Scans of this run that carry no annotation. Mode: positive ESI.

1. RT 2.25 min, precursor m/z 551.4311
534.1930[9999]
383.1863[6342]
551.4374[4228]
295.1942[3540]
534.2901[3430]
382.1821[2414]
231.1745[959]
119.0859[948]
232.1772[922]
238.1670[413]

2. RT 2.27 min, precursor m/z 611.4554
295.1947[9999]
594.4806[9206]
551.4338[8452]
576.4698[8373]
524.3721[4957]
558.4576[3646]
184.0732[1682]
404.3581[1411]
279.2316[1410]
540.4479[988]

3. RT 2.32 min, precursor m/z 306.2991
107.0708[9999]
289.2745[8075]
306.2990[5624]
89.0618[3388]
219.1695[411]
71.0878[410]

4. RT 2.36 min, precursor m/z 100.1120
55.0571[9999]
100.1144[8891]
83.0872[8134]
59.0663[549]

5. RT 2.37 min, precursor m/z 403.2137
403.2135[9999]
321.2107[8344]
343.2008[1910]
362.2363[789]
339.2283[387]

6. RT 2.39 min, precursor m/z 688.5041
688.4942[9999]
653.4610[2881]
397.2224[1886]
483.3674[1682]
415.2329[1680]
671.4736[1080]
227.1281[858]
184.0724[379]
628.4525[365]
503.3036[336]

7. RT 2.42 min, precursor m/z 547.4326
488.2831[9999]
487.2794[1752]
104.1079[883]
342.3091[760]
547.4251[501]
146.9819[440]

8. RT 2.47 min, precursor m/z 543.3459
543.3434[9999]
506.3594[923]
104.1071[460]
459.2224[453]
513.8043[442]
341.3052[373]
506.2802[373]
526.4464[330]
490.4334[253]
508.4348[187]

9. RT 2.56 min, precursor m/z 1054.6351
524.3710[9999]
1054.6506[1470]

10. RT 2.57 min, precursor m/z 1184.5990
531.2744[9999]
1184.6010[4411]
548.3002[1429]
397.2009[533]
637.3065[423]

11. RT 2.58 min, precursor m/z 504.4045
504.4041[9999]
461.2626[2356]
459.3261[656]
443.2533[458]
341.3055[350]
487.2369[141]
85.0292[130]
469.3454[106]

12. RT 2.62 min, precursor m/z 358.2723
177.1273[9999]
341.0937[3689]
229.1225[1698]
121.0646[1604]
358.2752[1357]
285.1860[1208]
256.9663[735]
119.0876[482]
137.0950[418]

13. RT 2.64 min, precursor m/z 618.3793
618.3766[9999]
88.1135[2531]
531.2729[1422]
559.1700[407]
119.0866[315]
88.0784[234]
340.2517[218]
339.2515[194]
263.1281[167]
558.3637[134]

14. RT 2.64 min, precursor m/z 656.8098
639.3117[9999]
637.3057[7094]
583.2479[3903]
640.3138[3808]
581.2437[2568]
656.8074[1858]
582.2451[1072]
584.2484[966]
527.1837[876]
654.3328[838]

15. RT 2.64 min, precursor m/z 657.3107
640.3143[9999]
584.2513[2859]
637.3065[1434]
638.3094[1359]
583.2483[933]
616.1769[714]
528.1882[454]
581.2427[453]
639.3112[429]
582.2435[407]

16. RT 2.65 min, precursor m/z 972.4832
637.3054[9999]
654.3306[2798]
972.4779[2176]
581.2426[1399]
638.3109[1020]

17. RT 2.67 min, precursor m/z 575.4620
575.4638[9999]
557.4564[2464]
515.3440[1003]
461.3688[703]
543.4155[519]
389.3382[362]
573.6152[341]
473.3697[310]
425.3407[294]
403.3622[286]

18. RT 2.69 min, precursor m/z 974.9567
637.2993[9999]
659.2886[6620]
617.1957[2330]
660.2924[2008]
654.3434[1999]
956.8382[1934]
876.5903[1851]
660.3069[1607]
659.3113[1338]
547.3630[1096]

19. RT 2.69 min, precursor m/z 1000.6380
364.3427[9999]
1000.6362[8324]
347.3155[5029]
151.0968[4372]
659.2850[860]
618.1800[535]
133.0851[478]
363.2906[425]
637.3185[402]

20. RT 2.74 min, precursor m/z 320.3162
107.0717[9999]
303.2898[7460]
89.0611[3813]
320.3204[3027]

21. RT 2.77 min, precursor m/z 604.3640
604.3631[9999]
74.0979[1669]
531.2793[920]
544.3734[361]
119.0871[335]
411.1821[187]
323.2776[180]
263.1270[164]
397.2006[155]
546.3586[144]

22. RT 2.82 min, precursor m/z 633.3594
616.1762[9999]
633.3518[5444]
571.1785[1985]
498.1508[1754]
615.1679[936]
103.0877[726]
555.1423[567]
557.1642[554]
102.1282[553]
59.0637[448]

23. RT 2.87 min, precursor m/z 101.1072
101.1103[9999]
59.0629[2888]
84.0925[2179]
56.0613[1299]
55.0595[636]
60.0472[586]
59.0798[465]
59.0554[387]

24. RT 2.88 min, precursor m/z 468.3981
468.4012[9999]
283.1758[1656]
433.3643[1220]
451.3698[983]
415.3604[778]
405.3718[376]
296.3208[371]
133.0879[370]
450.3253[368]
85.0306[298]

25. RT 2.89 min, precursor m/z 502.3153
502.3105[9999]
88.1136[3415]
370.3509[2817]
443.3089[1867]
485.3087[664]
485.3391[531]
485.2153[399]
485.2768[399]
171.1149[394]
88.0804[340]

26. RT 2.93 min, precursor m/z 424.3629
424.3598[9999]
239.1490[6557]
407.3409[2416]
133.0875[1230]
389.3451[864]
89.0618[856]
208.1672[711]
325.2879[710]
177.1177[461]
215.1662[428]

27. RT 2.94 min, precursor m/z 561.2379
561.2365[9999]
502.2998[1374]
501.1158[615]
321.2905[246]
477.4001[225]
179.1827[138]

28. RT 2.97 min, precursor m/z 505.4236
505.4204[9999]
469.4102[1251]
487.3961[1074]
487.3743[1007]
445.4034[898]
460.3216[522]
487.4537[403]
135.1192[283]
121.0998[268]

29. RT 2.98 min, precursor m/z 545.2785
435.1679[9999]
229.0024[3332]
545.2790[3120]
183.0413[1368]
379.1076[1231]
165.0303[474]

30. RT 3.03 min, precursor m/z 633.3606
616.1777[9999]
571.1796[2209]
498.1530[1786]
615.1685[965]
546.2902[480]
436.1748[406]

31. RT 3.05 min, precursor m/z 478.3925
478.3887[9999]
88.1143[3637]
461.2911[1428]
241.1252[803]
305.2663[517]
443.3579[467]
396.1605[441]
327.2163[401]
443.2463[311]
437.1815[309]

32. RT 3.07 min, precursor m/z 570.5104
517.4604[9999]
535.4683[8452]
553.4822[8077]
499.4521[7723]
570.5078[3458]
385.2051[2474]
553.3561[2287]
481.4355[1059]
443.3949[978]
553.4315[559]

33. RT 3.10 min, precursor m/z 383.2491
323.2258[9999]
383.2549[3842]

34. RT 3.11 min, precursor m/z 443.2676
323.2258[9999]
309.2094[2257]
383.2447[2074]
443.2682[1645]

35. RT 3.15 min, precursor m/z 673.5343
329.2435[9999]
673.5347[8915]
367.2838[2012]
613.5029[690]
389.2613[662]

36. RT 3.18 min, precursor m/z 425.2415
324.2287[9999]
323.2224[2737]
384.2467[2217]
425.2468[2084]
80.9491[591]
239.1488[576]
367.2771[540]
408.3395[449]
343.1836[412]

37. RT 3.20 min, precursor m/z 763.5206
763.5107[9999]
727.5333[1792]
616.1802[1714]
309.2087[1202]
653.4990[1030]
383.2452[933]
401.2556[900]
635.4841[844]
690.4607[508]
419.2241[479]

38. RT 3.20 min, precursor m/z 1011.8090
1011.8069[9999]
667.5148[9223]
727.5387[1073]
309.2092[531]

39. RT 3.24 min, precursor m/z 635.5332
635.5334[9999]
59.0638[1493]
572.3713[364]
184.0721[295]
618.1802[292]
355.2116[274]
367.2853[265]
291.1926[236]
599.4436[220]
351.3192[201]

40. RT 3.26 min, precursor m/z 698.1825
638.1589[9999]
698.1799[5170]
594.1712[1869]
521.1368[1239]
656.1699[815]

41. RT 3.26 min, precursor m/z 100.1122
100.1147[9999]
83.0877[9184]
55.0582[8739]
53.0422[489]
55.0783[399]

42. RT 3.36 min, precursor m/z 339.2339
283.1701[9999]
339.2383[8626]
158.9957[6205]
256.9636[5114]
219.0193[3860]
322.2416[2370]
121.1060[2179]
114.9603[1719]
121.0701[1695]
256.2182[1410]

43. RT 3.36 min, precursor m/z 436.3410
436.3463[9999]
391.2848[6088]
149.0222[4360]
419.3040[1507]
167.0346[904]
419.3599[754]
113.1292[627]
195.1198[617]
419.3377[453]
419.2366[452]

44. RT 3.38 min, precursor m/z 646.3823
646.3861[9999]
184.0721[1431]
382.1767[267]
256.3026[158]
545.3998[128]
270.1820[115]
428.2248[109]
428.1976[106]
602.1743[81]
210.0514[71]

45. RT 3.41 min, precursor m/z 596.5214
561.4849[9999]
579.4924[6786]
543.4767[2724]
596.5163[1739]
525.4672[633]
419.3522[524]
507.4697[415]

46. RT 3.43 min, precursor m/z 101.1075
101.1089[9999]
59.0626[4575]
55.0580[886]
60.0468[677]
84.0894[658]
56.0587[559]
59.0839[406]
55.0635[294]

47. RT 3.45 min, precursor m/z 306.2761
306.2754[9999]
219.1708[1074]
264.1055[651]
113.0628[479]
289.2368[425]
289.2716[425]
289.1462[340]
185.9231[273]
171.1392[262]
271.1890[247]

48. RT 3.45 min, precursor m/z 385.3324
385.3325[9999]
368.3524[912]
368.3806[517]
59.0643[346]
367.3197[304]
102.1275[208]
101.0586[191]
325.2308[171]
57.0759[168]
152.1476[156]

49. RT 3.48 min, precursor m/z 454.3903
413.2653[9999]
454.3879[2300]
401.3417[1864]
419.3512[1678]
437.3599[1348]
279.2296[710]
301.1390[459]
221.2253[434]

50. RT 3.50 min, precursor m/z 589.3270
589.3268[9999]
59.0632[1086]
572.4204[121]
551.4060[119]
571.3530[81]
531.2570[78]
104.1110[78]
365.3037[65]
572.3503[61]
572.3909[61]

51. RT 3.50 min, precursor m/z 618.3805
618.3781[9999]
88.1133[2205]
559.1707[841]
531.2749[542]
558.1573[208]
88.0766[140]
603.1766[138]
558.1789[101]

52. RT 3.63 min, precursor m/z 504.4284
428.3658[9999]
446.3740[7592]
469.3505[2488]
165.0889[1132]
149.0228[937]
327.2872[797]
445.3397[721]
337.2171[673]
444.2754[563]
59.0653[468]

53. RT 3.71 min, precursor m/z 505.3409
505.3412[9999]
447.3718[1924]
429.3716[776]
59.0624[749]
423.2947[440]
133.0678[432]
488.2896[355]
470.3739[348]
347.2498[299]
187.1469[293]

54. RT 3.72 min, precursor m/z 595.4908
578.4843[9999]
595.4843[8506]
524.4508[4565]
560.4741[4141]
217.1573[2749]
577.4837[2281]
279.2266[1881]
101.1085[1542]
406.3786[1340]
280.2383[1271]

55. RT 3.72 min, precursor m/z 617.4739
617.4748[9999]
558.1674[2213]
319.2267[497]
499.1558[424]
498.1440[328]
321.2428[221]
557.1756[182]
581.4349[149]
557.1537[109]
499.1216[104]

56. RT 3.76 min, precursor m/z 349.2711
349.2715[9999]
314.9251[473]
262.1519[312]
331.9497[306]
296.9174[284]
307.1795[276]
332.0033[230]
254.9054[224]
272.9825[214]
286.8967[196]

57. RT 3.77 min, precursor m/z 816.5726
816.5717[9999]
798.5639[1129]
184.0731[1023]
716.4885[152]
798.4324[80]
799.3909[55]

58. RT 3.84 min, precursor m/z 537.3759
385.2944[9999]
403.3050[9284]
129.0527[2238]
282.0540[1941]
281.0573[1938]
519.4263[1903]
520.4219[1465]
239.2266[1390]
393.2906[1274]
520.1354[1172]

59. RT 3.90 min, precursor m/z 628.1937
371.1021[9999]
355.0700[9359]
628.1925[6576]
223.0638[2715]
445.1201[2600]
266.9993[2040]
341.0193[1754]
429.0900[1747]
281.0518[1489]
297.0840[906]

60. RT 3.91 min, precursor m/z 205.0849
169.9662[9999]
118.0876[9765]
188.1340[8120]
170.1203[5146]
186.9895[5097]
84.9968[4043]
149.0556[4014]
103.0103[4004]
128.9568[3734]
170.9710[3727]

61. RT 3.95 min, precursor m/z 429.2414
429.2384[9999]
88.1160[368]
393.3372[334]
59.0643[302]
165.0980[288]
163.1105[215]
118.1256[122]
383.3356[110]

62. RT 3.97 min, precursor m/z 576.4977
559.4716[9999]
576.4913[7524]
279.2322[2353]
541.4571[1300]
523.4564[482]

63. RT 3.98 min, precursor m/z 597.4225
597.4300[9999]
562.4883[1237]
580.4979[548]
580.2591[495]
317.1786[418]
544.4862[255]
537.3054[253]
219.1773[193]
413.2691[192]
319.1962[161]

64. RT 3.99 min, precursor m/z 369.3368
369.3396[9999]
85.0662[5042]
268.1647[3298]
147.1164[2036]
337.3064[1849]
155.0685[836]
59.0692[516]
59.0638[258]

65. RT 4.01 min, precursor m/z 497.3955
283.1749[9999]
59.0626[8577]
462.3755[8517]
415.2725[4485]
184.0733[3583]
480.3905[2894]
391.3310[1742]
173.0738[1158]

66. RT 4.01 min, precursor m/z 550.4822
533.4537[9999]
515.4498[4382]
497.4354[2348]
421.3381[1177]
490.2563[907]
263.2336[778]
318.1102[621]

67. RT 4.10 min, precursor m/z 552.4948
517.4633[9999]
535.4693[5330]
499.4457[3556]
74.0978[1900]
479.3688[1493]
499.4720[1120]
481.4467[850]
419.3863[793]
391.3603[550]
377.3116[409]

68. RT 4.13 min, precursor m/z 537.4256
537.4266[9999]
59.0638[1744]
477.3266[1011]
337.2007[465]
391.2574[278]
477.2027[164]
433.2963[130]
535.7344[109]
535.7213[87]
478.3376[82]

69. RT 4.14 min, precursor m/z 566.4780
566.4780[9999]
369.3532[6259]
88.1138[2944]
479.3743[829]
548.3835[497]

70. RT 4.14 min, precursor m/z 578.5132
561.4880[9999]
578.5092[5146]
543.4767[2776]
479.3725[884]
525.4667[813]

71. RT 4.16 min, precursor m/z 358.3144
341.0951[9999]
358.3137[5229]
310.3110[1963]
256.9639[1861]
341.3050[1390]
298.3124[1355]
75.0286[1190]
247.0481[708]
323.2937[530]
152.0584[513]

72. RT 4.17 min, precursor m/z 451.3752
59.0627[9999]
84.0843[5615]
281.2453[5494]
123.1156[4236]
299.2541[2735]
60.0828[2697]
351.2651[1779]
153.1250[1761]
83.0494[1729]
297.1689[1635]

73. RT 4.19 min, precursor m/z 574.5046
557.4744[9999]
437.4366[8285]
419.4241[3886]
465.4310[3647]
539.4723[2710]
521.4553[1285]
401.4153[1244]
539.4347[685]
353.3540[604]
359.2938[579]

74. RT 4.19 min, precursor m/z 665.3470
665.3427[9999]
605.4425[2499]
603.4373[1806]
237.1609[1440]
411.1778[1278]
133.0635[1091]
119.0837[1020]
531.2812[484]
307.1152[368]
605.4712[345]

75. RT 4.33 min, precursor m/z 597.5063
597.5084[9999]
562.4899[9203]
281.2497[7260]
580.5007[6473]
299.2569[4131]
317.1806[2525]
579.4951[2012]
544.4760[1881]
263.2350[1696]
319.1966[1654]

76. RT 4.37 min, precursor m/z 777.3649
777.3673[9999]
616.1776[1560]
618.1862[441]
759.5316[227]
617.1843[210]
759.5633[170]
184.0744[168]
617.1661[154]
733.3270[145]
614.1705[92]

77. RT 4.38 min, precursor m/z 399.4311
88.1134[9999]
299.1624[6300]
399.4315[3220]
199.0724[2954]
312.3258[1615]
381.3127[1472]
382.3738[1187]
382.3421[873]
363.3069[612]
101.0949[561]

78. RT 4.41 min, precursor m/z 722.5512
722.5459[9999]
184.0716[410]
173.1535[369]
714.0266[247]
607.4913[212]
705.4106[186]
617.1925[186]
233.1769[163]
231.2007[135]
115.1149[135]

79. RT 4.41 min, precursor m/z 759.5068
759.5063[9999]
219.1743[6081]
184.0728[3496]
742.4747[1925]
655.3934[1246]
177.1271[843]
741.5444[662]
697.4004[555]
699.3676[370]
616.1674[331]

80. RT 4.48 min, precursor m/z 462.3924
427.2503[9999]
462.3937[2387]
444.3821[1961]
178.9993[687]
247.0622[624]
445.2617[405]

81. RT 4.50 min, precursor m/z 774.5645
774.5575[9999]
756.5524[6821]
184.0728[2103]

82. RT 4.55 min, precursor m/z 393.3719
393.3712[9999]
149.0228[9519]
150.0270[9364]
151.0284[6711]
109.1013[3125]
169.0386[1815]
280.1639[1737]
281.1734[1627]
168.0343[1103]
167.0295[1038]

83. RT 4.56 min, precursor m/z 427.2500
427.2512[9999]
179.0006[1864]
164.9846[1272]
247.0639[935]
88.1137[466]
194.9953[362]
329.1346[335]
263.0629[272]
261.0842[271]
100.1131[202]

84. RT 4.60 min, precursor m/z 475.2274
419.1655[9999]
475.2249[5649]
418.1620[2405]
417.1599[1255]
147.0209[1107]
363.0930[1103]
362.1020[826]
148.0209[640]
419.2579[508]
165.0291[505]

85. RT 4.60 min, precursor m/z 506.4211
506.4196[9999]
88.1135[5346]
489.2160[1517]
433.1589[1487]
377.0864[1350]
321.0302[872]
471.3766[480]
147.0151[429]
227.1998[400]
489.2925[392]

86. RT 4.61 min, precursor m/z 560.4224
560.4200[9999]
88.1142[2951]

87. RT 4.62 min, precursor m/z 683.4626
623.3151[9999]
622.3117[2159]
683.4529[840]
567.2516[823]
511.1896[505]

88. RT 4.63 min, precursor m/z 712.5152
712.5175[9999]
694.3580[9687]
621.3140[7473]
88.1145[4355]
668.4110[2584]
643.2801[2534]
623.3191[2494]
694.3757[1317]
89.1148[1061]
89.1195[1061]

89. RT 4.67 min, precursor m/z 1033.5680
1033.5667[9999]
643.2918[8349]
413.2663[4631]

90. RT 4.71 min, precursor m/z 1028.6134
621.3094[9999]
638.3367[3855]
1028.6163[1566]
565.2472[744]
509.1854[449]

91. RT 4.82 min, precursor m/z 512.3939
512.3988[9999]
435.3469[5746]
407.3521[4004]
375.3256[2546]
495.3690[2053]
391.3572[1854]
449.3626[1671]
327.2016[1543]
417.3358[1485]
379.3568[991]

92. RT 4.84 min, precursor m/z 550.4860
550.4827[9999]
88.1138[3972]
533.4566[293]
165.0908[283]
515.4393[262]
532.4091[240]
132.1391[233]
429.3737[197]

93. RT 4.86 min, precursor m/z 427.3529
427.3562[9999]
165.0911[3034]
410.3348[1291]
163.1117[502]
205.1202[467]
359.2958[405]
275.1960[378]
247.1771[318]
203.1069[288]
137.0936[263]

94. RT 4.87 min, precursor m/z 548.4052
548.4102[9999]
376.3831[1687]
530.3904[850]
394.3976[695]
394.4137[535]
474.3697[298]
530.4204[283]
531.2692[252]
531.4396[189]
530.4402[189]

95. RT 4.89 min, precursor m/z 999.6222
643.2950[9999]
999.6272[6557]
617.1774[994]
581.4504[862]
616.1725[825]
379.3149[663]

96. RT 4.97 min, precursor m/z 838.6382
339.2895[9999]
385.2735[7685]
838.6282[5085]
821.5365[5049]
337.2802[1026]
387.2877[834]
803.5440[684]
803.5112[668]
620.3458[612]
485.3544[609]

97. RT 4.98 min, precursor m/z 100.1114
100.1139[9999]
55.0578[9877]
83.0866[9877]
58.0694[510]
53.0429[449]

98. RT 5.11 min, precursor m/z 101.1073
101.1099[9999]
59.0632[5034]
84.0916[1373]
60.0473[829]
56.0601[392]
55.0563[361]

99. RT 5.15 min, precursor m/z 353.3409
280.0945[9999]
335.3349[9949]
336.2370[7968]
236.1976[6681]
252.1372[5176]
295.1648[4199]
335.2109[3979]
59.0618[3519]
69.0706[3387]
210.1350[3150]

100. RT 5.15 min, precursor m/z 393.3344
393.3336[9999]
150.0265[6004]
149.0230[5353]
151.0300[2669]
281.1713[1747]
167.0325[1174]
168.0361[1099]
169.0356[1023]
335.1799[831]
375.3671[679]

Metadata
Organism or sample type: Homo sapiens
Clinical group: control (non-SIDS death)
Method: positive mode
Material: postmortem serum
Dataset: Metabolomics Workbench ST000673 - GNPS - Lipidomics in (SIDS) Sudden Infant Death Syndrome
MassIVE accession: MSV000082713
